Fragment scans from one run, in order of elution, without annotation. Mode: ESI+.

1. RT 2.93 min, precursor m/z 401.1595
  167.0695:30
  205.0863:37
  217.0848:49
  219.1099:16
  247.0988:35
  263.1110:18
  315.0884:18
  319.0973:17
  330.1071:34
  369.1241:16
  383.1471:100
  399.1741:23
  399.2585:17
  401.1616:51

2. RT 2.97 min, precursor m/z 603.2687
  209.0470:4
  227.0581:18
  245.0690:30
  263.0794:33
  264.0833:4
  415.1633:100
  416.1668:21
  417.1703:4
  433.1712:7

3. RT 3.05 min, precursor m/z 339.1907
  126.0918:4
  136.0746:14
  164.0707:38
  182.0800:53
  183.0825:5
  337.1039:100

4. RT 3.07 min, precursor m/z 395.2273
  87.0422:11
  89.0579:100
  133.0849:23
  144.0764:33
  155.0963:14
  166.0899:23
  177.1134:39
  188.1019:22
  210.1123:14
  221.1371:11
  236.1265:13
  272.1287:10
  393.2137:12
  395.2231:12

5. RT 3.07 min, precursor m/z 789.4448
  133.0886:2
  223.0633:2
  223.1106:2
  245.0929:2
  307.1529:2
  315.0934:2
  441.9268:2
  511.7310:2
  550.1350:2
  712.3080:2
  785.4889:5
  786.2921:2
  786.4816:2
  789.4444:100

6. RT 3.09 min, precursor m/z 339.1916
  126.0892:3
  136.0730:8
  138.0954:2
  164.0697:36
  165.0739:5
  182.0811:40
  183.0863:7
  257.1290:2
  291.2469:2
  337.1050:100
  337.2020:6

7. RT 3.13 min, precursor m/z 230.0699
  105.0324:49
  106.0366:8
  149.0592:19
  150.0626:21
  160.9906:9
  163.0259:5
  179.0005:17
  181.0375:5
  197.0121:18
  207.0543:6
  212.0996:5
  215.0233:25
  225.0643:6
  230.0695:100

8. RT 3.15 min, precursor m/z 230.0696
  105.0323:66
  106.0353:6
  145.0153:5
  149.0593:17
  150.0627:21
  160.9885:8
  163.0275:6
  179.0006:20
  181.0381:7
  197.0112:22
  207.0529:6
  215.0214:27
  225.0650:7
  230.0697:100

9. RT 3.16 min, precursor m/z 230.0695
  105.0318:50
  106.0360:8
  149.0589:13
  150.0620:15
  163.0297:4
  179.0016:13
  181.0381:6
  197.0098:21
  207.0529:5
  212.1007:6
  215.0213:21
  216.0248:3
  225.0626:5
  230.0688:100

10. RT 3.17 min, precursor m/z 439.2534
  89.0585:18
  126.0913:3
  133.0847:26
  144.0758:8
  155.0992:5
  166.0921:10
  177.1132:10
  188.1022:9
  210.1163:6
  211.1000:3
  221.1388:4
  230.0719:3
  233.0772:100
  437.2511:5

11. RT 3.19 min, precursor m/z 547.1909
  180.0999:2
  181.0482:3
  233.0773:13
  337.1038:100
  338.1090:23
  339.1085:4

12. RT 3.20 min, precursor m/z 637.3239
  211.1235:2
  270.1351:2
  271.1434:7
  285.1589:5
  343.1651:43
  344.1729:67
  345.1757:14
  346.1799:2
  468.2446:2
  469.2567:7
  470.2600:2
  512.2396:8
  635.3076:4
  637.3236:100

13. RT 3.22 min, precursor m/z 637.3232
  269.1279:2
  270.1346:2
  271.1441:6
  284.1512:2
  285.1594:5
  329.1482:2
  343.1651:36
  344.1727:62
  345.1759:14
  469.2569:10
  470.2615:3
  512.2407:6
  513.2432:2
  637.3231:100

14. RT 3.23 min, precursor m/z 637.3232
  269.1284:2
  271.1416:4
  285.1580:4
  329.1494:2
  343.1656:36
  344.1727:57
  345.1754:14
  469.2591:10
  470.2584:3
  510.2141:3
  512.2397:7
  513.2423:2
  635.3082:5
  637.3224:100

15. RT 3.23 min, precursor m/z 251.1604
  93.0681:7
  105.0348:5
  129.0692:4
  134.0727:4
  136.8418:6
  156.0572:4
  206.0794:5
  213.0522:5
  216.1572:4
  232.1320:5
  233.1092:5
  234.1589:6
  249.1269:4
  251.1597:100

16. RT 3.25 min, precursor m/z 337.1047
  106.0320:1
  143.0842:2
  176.0665:1
  181.1399:1
  212.1060:2
  218.0935:1
  227.0752:2
  229.1350:6
  257.1292:15
  285.1207:5
  303.1349:13
  304.1390:5
  335.1820:8
  337.1047:100

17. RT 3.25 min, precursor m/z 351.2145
  123.0129:8
  138.0892:12
  165.0965:9
  180.1016:10
  231.1272:11
  259.1441:10
  261.0686:8
  293.1343:10
  319.1679:17
  329.0998:8
  333.1785:10
  333.2075:13
  349.1627:17
  351.2109:100

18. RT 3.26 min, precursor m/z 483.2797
  89.0582:100
  133.0853:80
  155.0982:15
  166.0942:26
  177.1125:30
  196.1098:13
  210.1162:16
  221.1387:27
  243.1538:15
  349.1444:17
  359.2017:14
  361.1878:83
  472.2841:15
  483.2755:13

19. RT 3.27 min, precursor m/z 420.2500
  166.0849:11
  168.0970:10
  174.1268:19
  206.1108:11
  211.0966:11
  234.1502:78
  250.1427:10
  253.1149:10
  293.1796:22
  295.1662:31
  307.2174:14
  359.2302:18
  418.1852:13
  420.2527:100

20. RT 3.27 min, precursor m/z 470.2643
  89.0591:4
  126.0916:5
  133.0847:6
  156.0740:6
  166.0862:6
  180.1001:7
  285.1565:7
  327.1683:4
  344.1722:12
  345.1808:37
  346.1820:14
  468.2545:11
  468.3052:13
  470.2648:100

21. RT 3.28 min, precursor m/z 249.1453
  119.0836:4
  139.1105:5
  145.1004:4
  147.0809:5
  153.0523:6
  159.0791:4
  169.1006:4
  175.1344:5
  189.0488:5
  207.1001:5
  212.0861:5
  221.0921:4
  225.1680:6
  249.1443:100

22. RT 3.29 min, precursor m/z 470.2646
  156.0725:9
  166.0850:6
  180.1010:6
  213.1393:4
  261.1066:4
  272.1517:5
  285.1635:6
  344.1707:9
  345.1805:53
  346.1313:4
  346.1829:11
  468.2546:9
  468.3058:30
  470.2643:100

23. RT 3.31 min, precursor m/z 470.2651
  126.0900:4
  156.0750:4
  166.0862:10
  180.0995:3
  194.0809:4
  271.1440:4
  272.1508:5
  285.1578:5
  344.1708:7
  345.1814:54
  346.1370:3
  346.1854:14
  468.3064:5
  470.2664:100

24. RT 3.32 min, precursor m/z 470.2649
  126.0911:3
  156.0762:2
  166.0860:6
  180.1014:2
  213.1371:2
  271.1403:4
  272.1513:3
  285.1602:8
  286.1662:3
  344.1723:4
  345.1805:53
  346.1855:12
  468.3080:3
  470.2659:100

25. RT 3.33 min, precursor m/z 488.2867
  143.0825:4
  178.0962:24
  184.1061:5
  196.1080:89
  197.1129:8
  233.0769:3
  277.1002:4
  317.1484:4
  360.1452:4
  468.2593:3
  470.2334:4
  474.3578:54
  486.3199:3
  488.2880:100

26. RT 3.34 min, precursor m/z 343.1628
  105.0327:9
  126.0891:3
  150.0952:2
  162.1367:1
  163.0746:46
  164.0784:8
  202.0851:3
  305.2093:2
  315.1673:1
  325.1550:2
  327.1704:2
  341.1810:2
  341.2242:2
  343.1628:100

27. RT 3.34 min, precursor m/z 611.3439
  180.1001:11
  211.1255:8
  285.1595:13
  301.1556:15
  329.1463:9
  343.1637:22
  344.1721:53
  345.1743:11
  468.2499:73
  469.2514:28
  593.3349:51
  594.3365:22
  595.3359:6
  611.3431:100

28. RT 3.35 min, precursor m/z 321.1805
  83.0845:11
  108.0799:20
  126.0904:44
  136.0750:41
  150.0906:56
  168.1011:100
  178.0851:50
  196.0957:54
  233.1630:7
  275.1727:33
  293.1865:37
  303.1688:92
  304.1709:16
  321.1805:88

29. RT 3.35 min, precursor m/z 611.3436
  180.1006:10
  271.1423:6
  285.1605:10
  301.1536:14
  329.1492:13
  331.1663:6
  343.1637:19
  344.1724:45
  345.1765:8
  468.2485:70
  469.2565:27
  593.3337:46
  594.3373:24
  611.3433:100

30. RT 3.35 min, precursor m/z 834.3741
  138.0889:2
  180.1016:100
  181.1049:10
  305.1850:14
  530.1966:10
  531.1985:3
  834.3773:23

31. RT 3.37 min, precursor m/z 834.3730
  121.0844:3
  180.0637:4
  180.1010:100
  181.1047:15
  263.1655:2
  293.2093:2
  305.1461:2
  305.1855:13
  431.2275:2
  530.1932:9
  531.1993:3
  832.3380:3
  832.4020:3
  834.3732:28

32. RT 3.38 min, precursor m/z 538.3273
  87.0425:19
  89.0587:59
  102.0671:12
  133.0841:100
  146.0939:12
  155.0952:25
  177.1119:66
  180.1029:14
  199.1246:23
  221.1390:22
  265.1616:11
  337.1043:19
  535.3036:9
  536.3262:12

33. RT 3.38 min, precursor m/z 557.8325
  89.0588:100
  133.0838:89
  144.0772:44
  164.0691:26
  166.0905:26
  177.1110:28
  180.1025:25
  182.0819:25
  546.8408:43
  549.3203:89
  549.8247:52
  555.1885:26
  555.3547:28
  557.8275:38

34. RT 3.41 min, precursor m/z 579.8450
  89.0579:100
  133.0833:28
  177.1090:28
  180.1014:32
  191.0738:27
  209.0800:35
  232.1308:26
  337.1070:38
  366.1350:29
  568.8511:28
  569.3568:27
  571.3400:45
  571.8329:36
  579.8415:57

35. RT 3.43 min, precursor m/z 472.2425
  168.0659:6
  168.1021:7
  179.0918:5
  180.1007:100
  181.1044:9
  293.1876:8
  303.1711:29
  304.1720:7
  345.1751:4
  347.1588:28
  348.1618:6
  469.2693:4
  470.2839:4
  472.2448:41

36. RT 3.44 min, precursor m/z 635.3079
  180.1024:6
  256.1235:4
  283.1079:5
  285.1214:4
  289.1031:5
  343.1279:43
  344.1255:10
  378.1754:5
  450.2006:7
  451.2048:5
  510.2230:93
  511.2278:37
  512.2237:5
  635.3082:100

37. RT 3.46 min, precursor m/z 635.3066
  180.0984:7
  285.1256:6
  325.1803:5
  327.1280:5
  343.1293:43
  344.1301:11
  344.1717:7
  392.2074:6
  450.1984:7
  510.2202:100
  511.2241:33
  512.2420:6
  612.3154:6
  635.3060:88

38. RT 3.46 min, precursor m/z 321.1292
  123.0404:7
  126.0886:8
  131.0474:9
  136.0752:6
  150.0923:10
  168.1008:11
  186.0771:6
  207.1430:7
  288.0796:6
  295.0356:10
  300.1452:6
  303.1740:7
  304.1507:6
  321.1305:100

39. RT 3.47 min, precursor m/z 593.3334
  211.1226:5
  212.1291:2
  225.1377:3
  271.1441:3
  285.1600:15
  286.1619:2
  343.1652:52
  344.1721:72
  345.1768:18
  468.2491:13
  469.2550:11
  470.2615:5
  591.3177:17
  593.3329:100

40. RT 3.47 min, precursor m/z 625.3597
  180.1006:6
  285.1574:14
  301.1504:14
  329.1523:10
  343.1641:26
  344.1725:42
  345.1790:10
  468.2506:100
  469.2529:34
  470.2533:6
  591.3239:7
  593.3339:65
  594.3335:22
  625.3610:54

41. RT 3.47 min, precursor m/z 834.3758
  180.1011:100
  181.1064:12
  303.1716:6
  305.1832:10
  530.1965:10
  593.3250:2
  834.3718:25

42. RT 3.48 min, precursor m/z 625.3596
  180.1010:7
  231.1121:6
  285.1599:11
  301.1541:12
  343.1666:24
  344.1720:44
  345.1778:12
  468.2498:100
  469.2520:29
  591.3175:7
  593.3345:75
  594.3391:35
  595.3412:8
  625.3609:79

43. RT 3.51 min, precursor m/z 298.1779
  83.0826:32
  126.0902:100
  127.0936:6
  152.0711:6
  166.0872:15
  178.0854:6
  197.1039:7
  211.1233:20
  212.1294:11
  225.1372:8
  268.1667:9
  272.1465:6
  285.1608:10
  298.1787:52

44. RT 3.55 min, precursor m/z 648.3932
  89.0581:7
  133.0863:6
  149.0574:5
  155.1024:4
  177.1126:14
  180.1017:3
  199.1243:3
  265.1678:3
  305.1828:5
  335.1866:5
  337.1045:100
  337.1952:3
  338.1079:14
  434.2116:3

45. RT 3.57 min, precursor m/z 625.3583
  180.1018:9
  271.1419:9
  285.1615:20
  301.1538:22
  329.1504:11
  343.1655:32
  344.1740:45
  345.1790:15
  468.2488:91
  469.2516:26
  593.3345:100
  594.3342:34
  622.0255:9
  625.3594:64

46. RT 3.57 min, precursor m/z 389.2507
  97.1061:2
  126.0937:4
  139.0774:2
  162.0886:2
  168.1025:2
  215.1217:2
  227.1240:2
  233.0762:2
  286.1269:2
  355.2602:2
  365.0330:2
  387.1916:2
  387.2706:3
  389.2508:100

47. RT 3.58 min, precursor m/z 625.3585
  180.1006:13
  285.1604:11
  301.1535:7
  305.1855:9
  343.1663:15
  344.1721:31
  345.1755:8
  468.2494:85
  469.2506:27
  470.2531:7
  593.3335:100
  594.3356:37
  622.0250:8
  625.3593:83

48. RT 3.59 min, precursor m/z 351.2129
  126.0917:2
  167.1118:2
  176.1005:2
  220.1700:1
  251.1126:2
  267.0792:2
  285.8590:2
  303.1324:2
  333.2026:3
  334.2465:2
  349.1071:3
  349.1622:19
  349.2039:5
  351.2139:100

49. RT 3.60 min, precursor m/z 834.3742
  138.0907:2
  180.1014:100
  181.1048:10
  303.1684:4
  304.1721:3
  305.1848:30
  306.1869:5
  530.1931:32
  531.1992:9
  532.1909:2
  832.3511:2
  834.3715:19

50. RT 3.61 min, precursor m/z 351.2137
  85.1026:2
  180.1057:2
  203.0953:2
  206.1135:2
  207.1017:1
  272.1003:2
  331.2018:2
  334.1985:1
  335.2202:2
  342.1634:2
  349.1044:2
  349.1618:28
  349.2061:8
  351.2139:100

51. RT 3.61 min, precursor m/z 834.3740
  126.0896:2
  180.1013:100
  181.1050:9
  303.1672:2
  305.1848:32
  306.1897:5
  405.1171:2
  530.1959:26
  531.1976:8
  532.1962:3
  834.3729:16

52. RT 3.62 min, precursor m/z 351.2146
  136.0775:1
  158.9036:1
  166.0861:1
  247.0849:1
  248.0502:1
  251.1032:1
  275.1712:2
  288.1030:1
  293.1362:1
  331.2557:2
  333.1968:2
  349.1606:12
  349.1997:8
  351.2138:100

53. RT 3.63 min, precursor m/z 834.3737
  180.1014:100
  181.1052:11
  305.1863:31
  306.1887:6
  530.1949:25
  531.1987:8
  532.1959:2
  834.3757:22

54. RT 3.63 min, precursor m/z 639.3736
  180.1029:23
  211.1228:6
  285.1601:17
  301.1538:15
  303.1657:7
  343.1650:14
  344.1705:44
  345.1761:8
  468.2493:100
  469.2546:33
  593.3325:76
  594.3361:31
  595.3375:9
  639.3763:61

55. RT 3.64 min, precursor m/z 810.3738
  166.0873:9
  175.1135:14
  180.1012:61
  233.1622:12
  245.1526:11
  275.1749:10
  393.1073:9
  430.3302:11
  518.1978:26
  546.9160:9
  659.3367:9
  723.7131:9
  808.3674:13
  810.3716:100

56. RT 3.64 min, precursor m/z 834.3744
  180.1013:100
  181.1044:11
  305.1857:30
  306.1880:7
  530.1945:25
  531.1979:8
  532.1974:3
  834.3760:24

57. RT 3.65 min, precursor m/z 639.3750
  180.1026:25
  285.1608:10
  289.1539:9
  301.1553:18
  329.1486:8
  343.1649:23
  344.1717:39
  345.1735:14
  468.2485:100
  469.2557:34
  593.3343:86
  594.3367:32
  595.3377:10
  639.3787:90

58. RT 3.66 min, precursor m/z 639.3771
  180.1023:25
  283.1437:9
  289.1505:9
  301.1578:10
  343.1644:22
  344.1703:21
  468.2505:89
  469.2543:18
  593.3339:94
  594.3346:38
  636.3250:13
  637.2903:10
  637.3781:9
  639.3754:100

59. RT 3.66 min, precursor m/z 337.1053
  99.0398:1
  100.1196:1
  126.0925:2
  138.0948:1
  164.0695:2
  179.1019:1
  208.0914:2
  210.1111:1
  219.0927:1
  274.1778:1
  291.1357:1
  322.2200:1
  335.1837:14
  337.1049:100

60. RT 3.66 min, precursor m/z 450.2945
  110.0710:7
  128.0692:6
  151.1117:4
  156.0730:14
  161.1325:10
  295.1909:5
  323.1754:12
  324.1770:6
  430.3325:100
  431.3309:37
  432.3407:10
  448.2627:20
  448.3432:9
  450.2939:28

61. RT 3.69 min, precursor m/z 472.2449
  214.1071:5
  227.1134:4
  269.1273:8
  272.1203:4
  287.1381:33
  288.1413:5
  329.1506:11
  330.1308:7
  345.1428:12
  347.1594:34
  348.1581:4
  412.2223:11
  470.2343:5
  472.2440:100

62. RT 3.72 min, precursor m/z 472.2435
  126.0868:8
  180.1009:30
  213.1016:9
  261.1082:9
  287.1384:32
  310.1440:8
  315.1708:9
  329.1477:11
  345.1447:26
  347.1606:27
  412.2304:9
  469.2492:13
  469.2777:12
  472.2438:100

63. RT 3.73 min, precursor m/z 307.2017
  122.0958:28
  123.0971:4
  126.0900:6
  164.1053:7
  180.1008:3
  182.1173:100
  183.1204:12
  247.1815:18
  248.1841:3
  289.1909:6
  307.2014:59

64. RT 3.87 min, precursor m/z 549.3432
  166.0867:7
  213.1396:4
  241.1716:4
  299.1750:42
  300.1826:18
  301.1917:38
  302.1906:7
  337.1035:18
  424.2593:36
  425.2621:13
  426.2745:33
  427.2786:10
  547.3311:17
  549.3436:100

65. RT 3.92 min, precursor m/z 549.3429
  164.0700:3
  225.1384:7
  227.1508:5
  241.1688:4
  271.1434:6
  285.1596:4
  299.1749:76
  300.1824:90
  301.1867:19
  424.2589:12
  425.2652:15
  426.2731:4
  547.3278:6
  549.3433:100

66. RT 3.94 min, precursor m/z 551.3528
  162.0765:9
  261.1105:27
  299.1746:28
  300.1824:49
  301.1889:49
  302.1925:9
  388.2834:46
  389.2859:10
  424.2577:7
  426.2757:47
  427.2766:18
  533.3143:11
  549.3439:81
  551.3518:100

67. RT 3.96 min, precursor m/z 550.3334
  162.0752:8
  295.0879:6
  299.1752:17
  300.1819:21
  301.1915:33
  302.1942:9
  313.0978:6
  331.0605:9
  388.2851:33
  389.2876:10
  426.2735:33
  427.2792:11
  533.3105:7
  550.3371:100

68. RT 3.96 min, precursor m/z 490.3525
  121.0651:3
  161.1317:12
  255.2092:8
  273.2215:22
  274.2247:3
  383.2956:9
  384.2995:4
  412.3223:12
  413.3246:4
  430.3306:51
  431.3340:17
  472.3423:9
  473.3507:2
  490.3531:100

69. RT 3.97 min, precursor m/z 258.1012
  105.0325:39
  117.0894:7
  145.0694:12
  160.9903:21
  163.0744:30
  164.0787:16
  179.0014:29
  191.0586:11
  197.0119:49
  197.0827:34
  206.0880:18
  215.0225:76
  240.1286:9
  258.1017:100

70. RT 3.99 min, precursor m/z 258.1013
  105.0333:18
  117.0910:6
  160.9915:14
  163.0753:24
  164.0777:18
  178.9986:19
  197.0114:37
  197.0842:18
  198.0160:5
  206.0901:18
  209.0684:5
  215.0225:46
  240.1311:9
  258.1016:100

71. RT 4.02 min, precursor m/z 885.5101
  180.1005:7
  343.1667:31
  344.1667:9
  466.2403:6
  468.2491:8
  509.2511:7
  510.2603:11
  551.3409:7
  635.3416:17
  636.3467:7
  760.4306:32
  761.4290:11
  883.4980:21
  885.5130:100

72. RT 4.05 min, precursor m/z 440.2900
  126.0899:10
  180.1018:3
  185.1086:6
  199.1192:4
  244.1227:3
  255.1840:3
  257.1261:4
  258.1321:3
  314.1923:4
  315.2070:100
  316.2098:19
  438.1900:3
  438.2911:4
  440.2904:93

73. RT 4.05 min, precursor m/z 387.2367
  83.0832:14
  124.0727:13
  125.0967:22
  126.0913:14
  168.1015:46
  180.1028:33
  189.1118:17
  293.1877:24
  349.2135:14
  357.1649:20
  369.2305:24
  385.1707:22
  385.2130:19
  387.2385:100

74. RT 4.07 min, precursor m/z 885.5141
  343.1634:63
  344.1680:10
  466.2293:9
  468.2480:17
  469.2524:7
  509.2478:7
  593.3346:12
  635.3395:12
  636.3370:9
  760.4316:27
  761.4343:20
  882.4932:7
  883.4899:25
  885.5086:100

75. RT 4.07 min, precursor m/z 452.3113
  79.0569:1
  135.1170:2
  273.1656:2
  293.1848:2
  379.2924:2
  388.2953:5
  389.2979:2
  391.2928:2
  406.3062:23
  407.3094:10
  408.3106:3
  450.2438:2
  450.2885:1
  452.3114:100

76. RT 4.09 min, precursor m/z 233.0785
  84.9550:2
  85.0256:2
  176.1421:2
  179.0025:2
  179.0306:2
  184.0820:2
  193.0993:3
  200.0934:2
  202.1026:2
  210.0513:2
  212.0619:2
  215.0240:3
  218.0666:2
  233.0784:100

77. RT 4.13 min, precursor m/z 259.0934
  105.0325:1
  119.0864:1
  137.0552:1
  145.0545:1
  165.0797:1
  194.0660:1
  213.1660:1
  221.1199:1
  228.1671:1
  229.1343:1
  240.0603:1
  240.1219:1
  249.1044:1
  259.0938:100

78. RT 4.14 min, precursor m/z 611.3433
  150.0912:39
  168.1007:80
  169.1029:16
  180.1016:100
  181.1039:16
  275.1744:35
  287.1400:29
  293.1851:69
  294.1884:24
  301.1567:32
  305.1501:67
  305.1854:28
  609.3237:21
  611.3438:59

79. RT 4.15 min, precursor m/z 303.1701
  124.0758:2
  148.0751:2
  166.0870:4
  214.1081:2
  215.1162:5
  216.1207:2
  226.1242:2
  227.1179:3
  228.1233:3
  229.1338:2
  230.1404:4
  243.1486:28
  244.1493:4
  303.1704:100

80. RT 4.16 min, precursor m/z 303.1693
  124.0724:3
  148.0774:3
  166.0864:7
  180.1036:6
  213.1054:3
  215.1179:8
  226.1155:4
  227.1197:5
  230.1404:6
  243.1487:38
  244.1513:7
  273.1083:3
  285.1571:4
  303.1708:100

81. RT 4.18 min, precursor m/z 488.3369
  161.1304:11
  162.1379:3
  187.1492:3
  271.2038:26
  272.2098:6
  381.2736:4
  410.3046:19
  411.3050:5
  428.3155:53
  429.3186:16
  430.3308:3
  470.3226:6
  471.3279:5
  488.3363:100

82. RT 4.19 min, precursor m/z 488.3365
  161.0955:3
  161.1339:9
  179.1096:2
  271.2054:10
  272.2064:4
  381.2772:8
  410.3048:7
  411.3054:4
  428.2607:2
  428.3147:30
  429.3182:9
  470.3283:4
  471.3320:3
  488.3370:100

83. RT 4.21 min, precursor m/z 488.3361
  161.1329:11
  227.1298:17
  245.1427:28
  255.2148:11
  261.1091:9
  271.2073:24
  272.2083:9
  410.3079:15
  412.3198:11
  428.3153:57
  429.3215:17
  430.3307:12
  471.2514:12
  488.3380:100

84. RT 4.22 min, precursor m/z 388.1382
  105.0696:5
  133.0645:65
  136.0397:7
  180.1010:17
  181.1013:6
  221.0802:100
  222.0822:8
  224.0628:5
  256.0978:6
  293.1874:5
  328.1195:4
  353.2358:5
  370.1342:7
  388.1400:15

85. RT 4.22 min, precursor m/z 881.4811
  81.0326:8
  125.0569:11
  343.1709:28
  468.2549:10
  498.2651:8
  593.3407:9
  595.3444:24
  631.3135:23
  632.3118:8
  756.3950:17
  757.3914:8
  760.4081:7
  879.4645:8
  881.4773:100

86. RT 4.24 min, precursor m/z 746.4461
  180.0991:16
  229.1396:7
  265.1372:7
  303.1715:8
  313.1641:8
  329.1883:9
  343.1654:8
  427.2506:7
  495.2697:12
  496.2781:10
  621.3608:14
  622.3723:8
  744.3814:12
  746.4478:100

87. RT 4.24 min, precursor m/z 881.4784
  343.1670:50
  345.2039:9
  464.2125:13
  466.2349:21
  468.2456:17
  591.3256:9
  595.3438:9
  631.3091:26
  632.3098:17
  756.3983:30
  757.3984:15
  758.4066:17
  879.4689:13
  881.4830:100

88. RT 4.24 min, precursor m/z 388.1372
  94.0634:30
  107.0833:12
  120.0740:12
  126.0908:24
  133.0632:28
  168.0997:14
  180.1003:100
  185.1394:12
  221.0841:35
  305.1913:20
  310.1114:14
  333.2433:18
  351.2135:13
  386.2790:13

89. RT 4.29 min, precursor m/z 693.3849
  212.1100:7
  230.1189:32
  275.1318:9
  276.1201:100
  277.1254:15
  293.1848:7
  365.1376:10
  379.1658:8
  392.1988:7
  401.2084:24
  402.2084:8
  690.4150:13
  691.3749:7
  693.3788:34

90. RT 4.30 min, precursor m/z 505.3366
  118.0844:3
  127.1096:3
  189.1270:3
  227.1252:5
  245.1510:3
  267.1575:4
  293.1707:3
  301.1524:4
  368.2074:3
  375.2357:3
  388.2853:3
  503.2771:8
  503.3289:8
  505.3344:100

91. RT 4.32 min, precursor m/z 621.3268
  299.1449:17
  301.1539:30
  333.1770:8
  346.1889:12
  348.2060:11
  421.2290:10
  464.2219:31
  465.2239:20
  589.3032:100
  590.3044:31
  601.3012:8
  619.3539:9
  619.3844:9
  621.3287:8

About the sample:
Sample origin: Homo sapiens
Instrument: maXis
Preparation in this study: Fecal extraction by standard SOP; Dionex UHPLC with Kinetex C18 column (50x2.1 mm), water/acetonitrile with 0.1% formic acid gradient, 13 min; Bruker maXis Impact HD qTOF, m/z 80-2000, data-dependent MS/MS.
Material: feces
Dataset: Danone fermentation study
Keywords: fecal, fermentation, fermented foods
